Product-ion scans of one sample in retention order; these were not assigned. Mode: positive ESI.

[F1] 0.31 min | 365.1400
MZ           Abund
365.1391     100
203.0524     18
57.0706      6
133.8840     5
348.7129     5
142.1601     5

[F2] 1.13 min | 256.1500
MZ           Abund
140.0684     100
89.0599      63
239.1490     45
133.0858     39
232.9285     25
216.0547     16
250.9384     15
84.9599      13
213.9224     11
149.0601     10
176.9380     6
204.9340     5
214.9194     5
158.9280     4

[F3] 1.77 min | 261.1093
MZ           Abund
261.1080     100
90.9767      64
57.0705      13
237.9086     12
172.9529     9
181.1241     8
219.9029     7
127.1133     6
130.1603     6
79.9546      5

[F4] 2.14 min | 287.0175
MZ           Abund
156.0116     100
108.0446     36
92.0496      24
157.0153     19
287.0177     16
158.0071     12
109.0480     6

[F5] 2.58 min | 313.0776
MZ           Abund
156.0771     100
313.0777     75
156.0116     53
157.0810     51
108.0445     49
157.0152     44
158.0069     39
92.0496      27
246.1067     24
109.0479     23
245.1034     13
93.0528      12
219.0264     8
218.0233     7
155.0692     7
220.0186     6
158.0818     5
154.0613     4
231.0835     4

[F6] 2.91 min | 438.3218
MZ           Abund
438.3226     100
338.2326     74
298.2011     26
339.2371     23
59.0497      9
80.9480      6
297.1628     5
248.3032     5
222.9454     5
82.8806      5
53.0262      5

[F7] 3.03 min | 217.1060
MZ           Abund
217.1053     100
149.0123     38
80.9482      24
177.0070     22
173.0808     14
155.0704     13
111.0440     13
131.0018     12
167.0226     5
176.9722     5
195.0188     4
129.0545     3
105.0334     3
90.9768      3
101.0595     3
176.0812     2
80.9719      2

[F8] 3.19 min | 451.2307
MZ           Abund
451.2310     100
90.9766      5
73.0652      5
80.9479      5
89.0600      5
314.1924     4
316.0023     4

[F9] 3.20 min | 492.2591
MZ           Abund
119.0857     100
151.0755     35
288.9228     25
133.0644     12
135.0805     11
90.9768      10
167.0710     9
220.9354     9
64.9778      7
190.9268     6
59.9050      5

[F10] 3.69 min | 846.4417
MZ           Abund
119.0857     100
135.0805     29
415.2119     13
120.0889     8
281.1381     5

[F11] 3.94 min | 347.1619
MZ           Abund
347.1613     100
80.9483      42
90.9768      26
220.9361     6
70.8951      4
124.8678     4
328.1365     4
81.0702      4

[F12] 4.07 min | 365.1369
MZ           Abund
365.1372     100
90.9769      14
138.0549     6
57.0706      5
234.2461     3
80.9480      3
184.0732     3
140.0288     3
53.9704      3

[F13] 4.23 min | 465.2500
MZ           Abund
465.2468     100
133.0651     11
90.9772      8
262.9228     8

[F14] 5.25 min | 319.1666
MZ           Abund
319.1666     100
184.8890     33
82.9450      9
80.9479      9
90.9767      8
182.8955     3
252.8743     2
64.9777      2
187.8650     2
53.9397      1

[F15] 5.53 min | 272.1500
MZ           Abund
272.1504     100
232.0695     84
230.1404     51
231.1240     32
124.0871     15
184.8892     13
149.0710     5
168.0648     4
148.0868     4
213.1147     4

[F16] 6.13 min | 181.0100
MZ           Abund
116.9720     100
139.9880     92
140.9960     16
98.9613      9
164.0820     6
125.9725     6
117.9810     4

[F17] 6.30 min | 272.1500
MZ           Abund
272.1508     100
232.0696     49
230.1406     46
231.1226     38
124.0871     16
148.0872     6
125.0709     5
214.0979     5
189.1133     4
220.9719     3
232.1214     3
150.0664     3
231.1445     3

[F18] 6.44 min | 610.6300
MZ           Abund
282.2779     100
310.3096     91
281.2952     37
327.3376     36
309.3260     35
299.3057     25
283.2823     14
311.3129     13
566.5720     13
565.5690     12
410.0708     7
208.7693     6

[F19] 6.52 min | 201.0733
MZ           Abund
90.9768      100
201.0737     95
128.1431     20
161.0692     14
161.0820     6
160.0874     6
161.0947     6
184.0457     5

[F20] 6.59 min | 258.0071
MZ           Abund
87.9772      100
104.0084     70
190.0202     26
147.0141     17
90.9767      11
80.9482      9
105.0040     8
148.0094     6
155.9650     5
107.0603     5

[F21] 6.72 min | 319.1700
MZ           Abund
319.1665     100
82.9451      28
184.8881     15
80.9479      13
90.9767      4
64.9778      4
87.9771      4
104.0083     3
281.2929     3
181.9489     3
244.1010     2
103.0794     2
66.0383      2
112.1328     2
69.0518      2

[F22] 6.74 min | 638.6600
MZ           Abund
310.3089     100
309.3253     42
327.3370     34
311.3131     23
593.5964     9
162.9977     7
74.0965      6
90.9766      6
630.7943     5
64.9779      5
594.5956     5
69.9503      5

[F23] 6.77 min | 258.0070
MZ           Abund
87.9772      100
104.0084     71
190.0203     23
80.9481      17
147.0143     16
105.0037     12
90.9768      12
148.0095     6

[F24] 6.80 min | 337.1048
MZ           Abund
337.1047     100
90.9768      16
158.9644     9
226.9520     5
172.0875     3
64.9778      3
213.1135     2
184.8885     1
296.1494     1
73.0287      1
200.1633     1
89.9715      1

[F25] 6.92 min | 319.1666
MZ           Abund
319.1666     100
82.9453      26
184.8888     9
80.9481      8
90.9768      7
302.2401     2
185.1516     2

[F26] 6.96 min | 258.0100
MZ           Abund
87.9772      100
104.0084     75
80.9482      23
190.0201     20
147.0142     14
90.9767      14
105.0038     13
148.0093     7

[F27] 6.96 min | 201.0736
MZ           Abund
90.9768      100
201.0735     51
128.1435     7

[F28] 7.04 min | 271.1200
MZ           Abund
230.1405     100
231.1242     54
162.9983     22
135.0032     19
149.0715     11
124.0873     11
90.9768      8
184.8889     8
148.0869     7

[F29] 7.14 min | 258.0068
MZ           Abund
87.9772      100
104.0085     70
190.0201     21
80.9482      20
147.0145     16
105.0040     12
90.9768      11
148.0092     7
155.9646     4

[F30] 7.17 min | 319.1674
MZ           Abund
319.1668     100
82.9452      19
184.8898     19
80.9481      6
64.9781      3
90.9767      2
213.1135     2
216.1359     2
215.2397     2
199.0720     2
204.9319     2
61.0298      2
85.1008      1

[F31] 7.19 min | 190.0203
MZ           Abund
104.0084     100
87.9772      71
105.0038     32
107.0606     15
148.0871     13
172.0871     12
125.0713     11
149.0828     7
173.0825     6
149.0708     5
62.9822      5
84.0446      5
151.1107     5
121.9741     5
121.9648     4
149.1077     4

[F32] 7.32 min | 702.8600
MZ           Abund
226.9522     100
90.9768      51
158.9642     50
362.9283     14
59.0497      12
226.9741     5

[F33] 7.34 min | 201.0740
MZ           Abund
90.9768      100
201.0735     42
128.1435     4
161.0691     4

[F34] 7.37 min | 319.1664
MZ           Abund
319.1666     100
82.9450      14
184.8896     14
90.9767      5
80.9481      3
104.0082     1
64.9778      1
213.1132     1
209.0032     1

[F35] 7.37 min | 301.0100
MZ           Abund
104.0084     100
147.0143     99
87.9772      75
233.0261     32
89.0598      28
105.0036     23
148.0093     19
133.0862     15
90.9768      14
283.1763     6
80.9481      5
64.9778      5

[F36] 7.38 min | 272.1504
MZ           Abund
272.1503     100
230.1402     45
231.1239     20
232.0691     16
162.9980     10
135.0030     6
231.1441     6
149.0713     5
124.0870     5
148.0871     3
64.9778      3
90.9766      3

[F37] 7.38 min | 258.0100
MZ           Abund
87.9772      100
104.0084     72
190.0200     24
147.0142     18
80.9481      14
105.0036     11
90.9768      10
148.0094     7
155.9646     4

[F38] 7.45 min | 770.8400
MZ           Abund
226.9518     100
158.9640     63
90.9768      49
551.1901     8
222.7768     7
168.2061     7
162.9975     7
122.0178     7
231.7965     7

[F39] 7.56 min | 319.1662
MZ           Abund
319.1666     100
184.8894     13
82.9450      12
90.9768      3
182.8937     2
80.9481      2
252.8760     2
89.0230      1

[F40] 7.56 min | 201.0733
MZ           Abund
90.9768      100
201.0735     42
161.0947     5
184.0449     5

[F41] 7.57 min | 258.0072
MZ           Abund
87.9772      100
104.0084     71
190.0200     25
147.0143     18
105.0038     12
90.9768      8
80.9482      8
148.0094     7

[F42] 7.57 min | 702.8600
MZ           Abund
226.9519     100
90.9767      53
158.9646     49
362.9281     12
64.9778      5

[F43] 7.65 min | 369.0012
MZ           Abund
90.9768      100
158.9643     36
104.0083     18
87.9772      16
147.0142     13
105.0037     10
233.0257     9
80.9481      8
107.9667     4
148.0094     4

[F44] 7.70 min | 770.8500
MZ           Abund
226.9518     100
158.9643     57
90.9768      48
362.9269     14
430.9139     5

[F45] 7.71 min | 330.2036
MZ           Abund
207.1243     100
124.0871     76
165.1137     64
166.0977     20
208.1276     12
148.0871     11
83.0606      9
166.1169     5
230.1402     5
125.0713     4

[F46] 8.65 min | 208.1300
MZ           Abund
84.9599      100
143.9970     52
149.0601     35
208.1331     32
125.9863     27
184.9695     23
102.9703     17
87.0445      12
105.0337     10
203.9384     7
150.0648     7
162.0073     5

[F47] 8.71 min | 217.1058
MZ           Abund
217.1055     100
149.0123     39
194.9438     36
177.0072     30
173.0813     24
155.0704     19
131.0020     13
111.0440     12
157.0264     9
176.9723     5
167.0241     5
129.0550     4
195.0172     4
89.0600      4
69.8932      2
183.8382     2
200.0202     2
187.9180     2

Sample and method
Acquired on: Q Exactive
Method: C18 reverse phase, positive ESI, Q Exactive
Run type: blank
Keywords: SEED, untargeted metabolomics, fecal
Repository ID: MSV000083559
